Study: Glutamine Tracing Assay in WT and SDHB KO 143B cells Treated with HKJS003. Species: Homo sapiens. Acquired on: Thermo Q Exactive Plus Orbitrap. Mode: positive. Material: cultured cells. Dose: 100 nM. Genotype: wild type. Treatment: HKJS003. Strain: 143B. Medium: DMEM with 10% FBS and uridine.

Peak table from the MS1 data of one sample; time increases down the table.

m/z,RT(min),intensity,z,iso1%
220.206,2.94,3.4e4,-,-
232.170,2.94,3.1e4,-,-
147.055,2.97,3.6e4,-,-
306.300,2.97,3.3e4,-,-
206.139,2.99,1.5e5,-,-
291.101,2.99,3.5e4,-,-
280.163,2.99,3.1e4,-,-
198.185,2.99,2.7e4,-,-
130.164,3.02,5.7e4,-,-
118.091,3.02,4.2e4,-,-
202.108,3.02,3.4e4,-,-
108.081,3.02,3.3e4,-,-
244.191,3.02,3.0e4,-,-
161.071,3.04,1.1e5,-,-
907.260,3.04,5.0e4,-,-
908.258,3.04,4.7e4,1,59
269.248,3.04,2.9e4,-,-
304.300,3.06,2.0e5,1,22
284.331,3.06,1.4e5,-,-
130.154,3.06,5.4e4,-,-
340.394,3.06,3.2e4,-,-
142.098,3.06,2.7e4,-,-
230.175,3.06,2.4e4,-,-
299.094,3.09,2.2e5,-,-
301.088,3.09,1.5e5,-,-
218.081,3.09,1.2e5,-,-
302.085,3.09,5.2e4,-,-
122.085,3.09,2.6e4,-,-
137.059,3.11,4.4e4,-,-
136.100,3.11,4.3e4,-,-
138.103,3.11,2.7e4,-,-
181.108,3.14,4.1e5,1,11
161.096,3.14,2.9e4,-,-
185.117,3.14,2.5e4,-,-
260.186,3.16,4.1e4,-,-
165.102,3.16,3.2e4,-,-
150.128,3.16,2.5e4,-,-
171.186,3.19,7.2e4,-,-
144.066,3.19,6.8e4,-,-
118.083,3.19,3.8e4,-,-
220.170,3.19,3.3e4,-,-
222.149,3.21,3.1e4,-,-
201.160,3.21,3.0e4,-,-
678.479,3.21,2.8e4,-,-
146.060,3.23,2.5e5,-,-
167.154,3.23,2.0e5,-,-
244.263,3.23,7.5e4,-,-
192.069,3.23,5.6e4,-,-
166.123,3.23,2.9e4,-,-
256.175,3.23,2.9e4,-,-
200.165,3.23,2.7e4,-,-
133.086,3.23,2.4e4,-,-
227.201,3.23,2.3e4,-,-
120.048,3.26,8.6e4,-,-
198.113,3.26,2.9e4,-,-
132.166,3.28,4.5e4,-,-
94.046,3.28,4.0e4,-,-
186.222,3.28,3.6e4,-,-
138.055,3.28,3.6e4,-,-
634.453,3.28,3.5e4,-,-
150.078,3.28,3.2e4,-,-
164.082,3.31,6.7e4,-,-
119.061,3.31,4.7e4,-,-
399.027,3.31,4.6e4,-,-
75.094,3.31,4.0e4,-,-
314.269,3.31,3.6e4,-,-
300.290,3.31,3.6e4,-,-
251.185,3.31,3.5e4,-,-
206.118,3.31,2.9e4,-,-
186.149,3.31,2.7e4,-,-
355.063,3.33,2.0e5,1,26
237.135,3.33,8.8e4,-,-
124.053,3.33,8.7e4,-,-
235.119,3.33,8.2e4,-,-
178.115,3.33,7.2e4,-,-
130.154,3.33,5.5e4,-,-
191.129,3.33,5.0e4,-,-
118.091,3.33,4.7e4,-,-
527.435,3.33,3.8e4,-,-
476.307,3.33,3.4e4,-,-
835.239,3.33,3.2e4,-,-
178.108,3.33,3.1e4,-,-
980.278,3.33,2.7e4,-,-
97.040,3.36,2.8e5,-,-
91.055,3.36,2.5e5,-,-
167.084,3.36,5.1e4,-,-
126.103,3.36,3.6e4,-,-
180.138,3.36,3.5e4,-,-
185.128,3.36,3.2e4,-,-
81.070,3.36,3.1e4,-,-
150.058,3.36,2.8e4,-,-
119.049,3.38,6.6e4,-,-
140.126,3.38,3.2e4,-,-
125.060,3.38,3.2e4,-,-
215.139,3.38,2.7e4,-,-
182.165,3.38,2.3e4,-,-
170.118,3.40,4.7e4,-,-
168.102,3.40,3.5e4,-,-
141.066,3.40,2.9e4,-,-
236.073,3.40,2.6e4,-,-
91.095,3.40,2.5e4,-,-
168.090,3.43,1.6e5,-,-
139.098,3.43,1.0e5,-,-
198.007,3.43,9.4e4,-,-
85.011,3.43,3.2e4,-,-
117.066,3.43,2.2e4,-,-
148.043,3.45,4.5e5,-,-
178.131,3.45,9.5e4,-,-
176.038,3.45,4.2e4,-,-
223.169,3.45,3.3e4,-,-
113.060,3.45,3.3e4,-,-
153.066,3.45,2.9e4,-,-
214.099,3.45,2.7e4,-,-
170.093,3.48,1.1e5,-,-
166.123,3.48,3.5e4,-,-
398.174,3.48,3.2e4,-,-
133.080,3.48,2.9e4,-,-
121.088,3.48,2.9e4,-,-
121.101,3.48,2.8e4,-,-
206.190,3.48,2.7e4,-,-
122.085,3.48,2.6e4,-,-
571.461,3.48,2.3e4,-,-
105.045,3.50,1.0e5,-,-
160.097,3.50,3.5e4,-,-
163.075,3.50,2.9e4,-,-
149.096,3.50,2.2e4,-,-
478.108,3.53,9.1e4,-,-
179.120,3.53,6.2e4,-,-
204.087,3.53,4.5e4,-,-
164.120,3.53,3.6e4,-,-
152.017,3.53,3.0e4,-,-
74.095,3.55,4.9e4,-,-
208.133,3.55,3.6e4,-,-
203.139,3.55,3.2e4,-,-
251.201,3.55,2.7e4,-,-
246.170,3.57,2.3e5,1,12
107.967,3.57,5.9e4,-,-
188.092,3.57,4.6e4,-,-
178.133,3.57,4.4e4,-,-
118.082,3.57,4.1e4,-,-
177.139,3.57,3.6e4,-,-
259.190,3.57,2.9e4,-,-
546.401,3.57,2.7e4,-,-
196.133,3.60,8.3e4,-,-
178.129,3.60,7.9e4,-,-
720.588,3.60,3.2e4,-,-
680.481,3.60,3.0e4,-,-
163.123,3.60,3.0e4,-,-
198.124,3.60,2.0e4,-,-
193.109,3.62,3.9e4,-,-
222.112,3.62,3.3e4,-,-
149.082,3.62,2.7e4,-,-
226.180,3.62,2.5e4,-,-
89.055,3.62,2.1e4,-,-
186.004,3.65,3.9e4,-,-
532.412,3.65,3.1e4,-,-
188.129,3.65,2.8e4,-,-
210.197,3.67,4.8e4,-,-
153.077,3.67,4.6e4,-,-
215.158,3.67,3.9e4,-,-
200.201,3.67,2.5e4,-,-
351.330,3.70,2.7e4,-,-
205.086,3.70,2.7e4,-,-
139.050,3.72,4.1e5,1,8
634.453,3.72,4.1e4,-,-
523.601,3.72,3.4e4,-,-
533.443,3.72,3.3e4,-,-
280.163,3.72,3.1e4,-,-
156.113,3.72,2.7e4,-,-
252.109,3.74,8.1e4,-,-
120.056,3.74,7.3e4,-,-
93.045,3.74,3.9e4,-,-
206.190,3.74,3.1e4,-,-
199.133,3.74,3.0e4,-,-
83.086,3.77,3.5e4,-,-
269.247,3.77,3.4e4,-,-
214.099,3.77,3.2e4,-,-
202.108,3.77,3.2e4,-,-
154.990,3.79,1.7e5,-,-
561.474,3.79,4.5e4,-,-
476.307,3.79,3.3e4,-,-
201.160,3.79,3.1e4,-,-
237.185,3.79,2.6e4,-,-
406.263,3.79,2.3e4,-,-
265.108,3.82,4.3e4,-,-
118.083,3.82,4.0e4,-,-
84.064,3.82,3.8e4,-,-
104.037,3.82,3.5e4,-,-
200.165,3.82,2.9e4,-,-
133.064,3.82,2.9e4,-,-
198.149,3.82,2.4e4,-,-
113.071,3.84,9.2e4,-,-
274.055,3.84,8.9e4,-,-
229.155,3.84,7.7e4,-,-
297.242,3.84,4.5e4,-,-
227.164,3.84,4.1e4,-,-
611.185,3.84,3.4e4,-,-
306.300,3.84,2.9e4,-,-
244.191,3.84,2.4e4,-,-
124.076,3.87,2.4e5,-,-
196.078,3.87,2.3e5,-,-
171.078,3.87,1.5e5,-,-
130.164,3.87,5.6e4,-,-
91.095,3.87,4.1e4,-,-
590.426,3.87,3.9e4,-,-
908.258,3.87,3.2e4,-,-
165.102,3.87,2.9e4,-,-
187.108,3.87,2.8e4,-,-
363.310,3.87,2.8e4,-,-
175.090,3.87,2.8e4,-,-
158.165,3.87,2.7e4,-,-
761.220,3.87,2.6e4,-,-
182.165,3.87,2.4e4,-,-
248.237,3.87,2.2e4,-,-
124.040,3.89,5.9e4,-,-
119.085,3.89,5.5e4,-,-
708.511,3.89,5.1e4,-,-
347.141,3.89,4.9e4,-,-
193.098,3.89,4.8e4,-,-
106.065,3.89,4.4e4,-,-
210.113,3.89,4.3e4,-,-
126.055,3.89,3.8e4,-,-
395.356,3.89,3.5e4,-,-
163.112,3.89,3.5e4,-,-
759.573,3.89,2.7e4,-,-
72.045,3.89,2.6e4,-,-
170.087,3.91,2.3e5,-,-
834.239,3.91,3.7e4,-,-
170.010,3.91,3.6e4,-,-
244.154,3.91,3.3e4,-,-
138.055,3.91,3.0e4,-,-
160.902,3.91,1.9e4,-,-
195.081,3.94,4.7e4,-,-
230.248,3.96,8.7e4,-,-
371.163,3.96,5.1e4,-,-
169.134,3.96,4.9e4,-,-
85.029,3.96,4.2e4,-,-
209.013,3.96,3.1e4,-,-
133.080,3.96,3.1e4,-,-
373.121,3.96,3.1e4,-,-
143.118,3.96,3.1e4,-,-
127.123,3.96,2.5e4,-,-
150.113,3.99,4.0e5,1,6
181.122,3.99,4.1e4,-,-
152.082,3.99,3.4e4,-,-
81.070,3.99,3.4e4,-,-
193.002,4.01,4.8e4,-,-
206.118,4.01,4.6e4,-,-
283.104,4.01,3.8e4,-,-
87.056,4.01,3.7e4,-,-
122.085,4.01,2.9e4,-,-
476.307,4.01,2.7e4,-,-
151.062,4.04,8.3e4,-,-
162.055,4.04,7.7e4,-,-
385.178,4.04,4.2e4,-,-
122.060,4.04,3.3e4,-,-
159.100,4.04,3.2e4,-,-
251.185,4.04,2.7e4,-,-
127.050,4.04,2.3e4,-,-
156.999,4.06,6.4e4,-,-
155.107,4.06,2.2e4,-,-
189.123,4.08,3.9e4,-,-
78.956,4.08,2.8e4,-,-
113.035,4.11,4.8e4,-,-
96.064,4.11,3.4e4,-,-
205.086,4.11,3.4e4,-,-
412.189,4.11,2.7e4,-,-
314.269,4.11,2.2e4,-,-
117.066,4.11,1.9e4,-,-
128.954,4.13,2.9e5,-,-
357.147,4.13,6.7e4,-,-
178.036,4.13,3.3e4,-,-
121.101,4.13,3.1e4,-,-
393.298,4.13,2.8e4,-,-
537.395,4.13,2.7e4,-,-
538.390,4.13,2.6e4,-,-
144.928,4.16,1.0e5,-,-
130.164,4.16,5.5e4,-,-
183.149,4.16,5.4e4,-,-
172.043,4.16,4.5e4,-,-
232.170,4.16,2.9e4,-,-
182.165,4.16,2.5e4,-,-
107.071,4.16,2.4e4,-,-
269.161,4.18,5.6e4,-,-
130.155,4.18,5.5e4,-,-
118.083,4.18,4.9e4,-,-
178.131,4.18,3.1e4,-,-
834.239,4.18,2.2e4,-,-
205.137,4.18,2.1e4,-,-
118.091,4.21,4.4e4,-,-
158.081,4.21,2.5e4,-,-
105.045,4.23,8.5e4,-,-
207.018,4.23,6.4e4,-,-
119.084,4.23,4.6e4,-,-
138.103,4.23,3.1e4,-,-
236.073,4.23,2.7e4,-,-
135.081,4.23,2.6e4,-,-
268.104,4.25,3.9e5,1,11
251.077,4.25,9.4e4,-,-
269.101,4.25,4.1e4,-,-
168.123,4.25,3.9e4,-,-
590.426,4.25,3.6e4,-,-
273.059,4.25,3.3e4,-,-
546.401,4.25,2.9e4,-,-
473.305,4.25,2.9e4,-,-
398.174,4.25,2.5e4,-,-
363.310,4.25,2.0e4,-,-
117.139,4.25,2.0e4,-,-
271.095,4.28,4.4e4,-,-
163.075,4.28,3.3e4,-,-
150.128,4.28,3.3e4,-,-
300.290,4.28,3.1e4,-,-
165.102,4.28,3.1e4,-,-
406.263,4.28,2.7e4,-,-
122.081,4.28,2.5e4,-,-
119.090,4.30,4.0e5,-,-
137.046,4.30,1.1e5,-,-
197.129,4.30,5.8e4,-,-
130.154,4.30,5.4e4,-,-
257.113,4.30,5.0e4,-,-
527.435,4.30,4.0e4,-,-
188.111,4.30,3.2e4,-,-
245.101,4.30,3.1e4,-,-
149.060,4.30,2.7e4,-,-
151.035,4.30,2.5e4,-,-
372.243,4.33,2.9e5,1,28
267.173,4.33,1.6e5,-,-
337.144,4.33,6.0e4,-,-
270.098,4.33,4.4e4,-,-
351.330,4.33,3.4e4,-,-
337.102,4.33,2.9e4,-,-
571.462,4.33,2.6e4,-,-
358.234,4.33,2.5e4,-,-
168.102,4.33,2.3e4,-,-
88.022,4.35,1.9e5,-,-
556.442,4.35,3.9e4,-,-
832.240,4.35,3.0e4,-,-
326.378,4.35,2.9e4,-,-
121.088,4.35,2.8e4,-,-
134.027,4.38,3.0e5,-,-
167.154,4.38,1.2e5,-,-
168.069,4.38,7.4e4,-,-
140.070,4.38,6.0e4,-,-
180.138,4.38,3.7e4,-,-
161.096,4.38,3.6e4,-,-
141.066,4.38,3.3e4,-,-
230.175,4.38,3.3e4,-,-
244.098,4.40,2.8e5,-,-
260.072,4.40,1.1e5,-,-
113.060,4.40,4.4e4,-,-
140.038,4.40,4.1e4,-,-
185.117,4.40,3.4e4,-,-
168.138,4.40,3.3e4,-,-
105.045,4.42,7.8e4,-,-
98.023,4.42,4.8e4,-,-
242.112,4.42,4.3e4,-,-
142.098,4.42,3.6e4,-,-
220.170,4.42,3.5e4,-,-
206.154,4.42,2.9e4,-,-
102.055,4.42,2.2e4,-,-
140.071,4.45,8.6e4,-,-
220.146,4.45,6.6e4,-,-
186.149,4.45,5.5e4,-,-
128.082,4.45,5.1e4,-,-
198.113,4.45,4.3e4,-,-
171.153,4.45,3.4e4,-,-
568.298,4.45,2.7e4,-,-
101.060,4.45,2.7e4,-,-
188.129,4.45,2.4e4,-,-
90.055,4.47,3.9e5,-,-
220.097,4.47,7.8e4,-,-
160.043,4.47,4.6e4,-,-
320.077,4.47,4.1e4,-,-
126.128,4.47,4.1e4,-,-
113.048,4.47,4.0e4,-,-
258.109,4.47,3.3e4,-,-
97.992,4.47,2.9e4,-,-
257.149,4.47,2.7e4,-,-
221.116,4.50,2.7e5,-,-
130.123,4.50,1.1e5,-,-
220.094,4.50,8.0e4,-,-
245.118,4.50,6.3e4,-,-
118.082,4.50,5.9e4,-,-
453.188,4.50,5.8e4,-,-
72.045,4.50,5.8e4,-,-
439.382,4.50,5.0e4,-,-
475.170,4.50,4.8e4,-,-
476.307,4.50,4.4e4,-,-
108.081,4.50,4.1e4,-,-
149.082,4.50,3.2e4,-,-
520.333,4.50,3.2e4,-,-
395.356,4.50,3.1e4,-,-
140.126,4.50,2.6e4,-,-
258.074,4.52,4.4e5,1,11
483.193,4.52,1.9e5,1,22
209.103,4.52,1.4e5,-,-
447.214,4.52,1.3e5,-,-
143.154,4.52,1.2e5,-,-
369.149,4.52,1.1e5,-,-
469.197,4.52,1.0e5,-,-
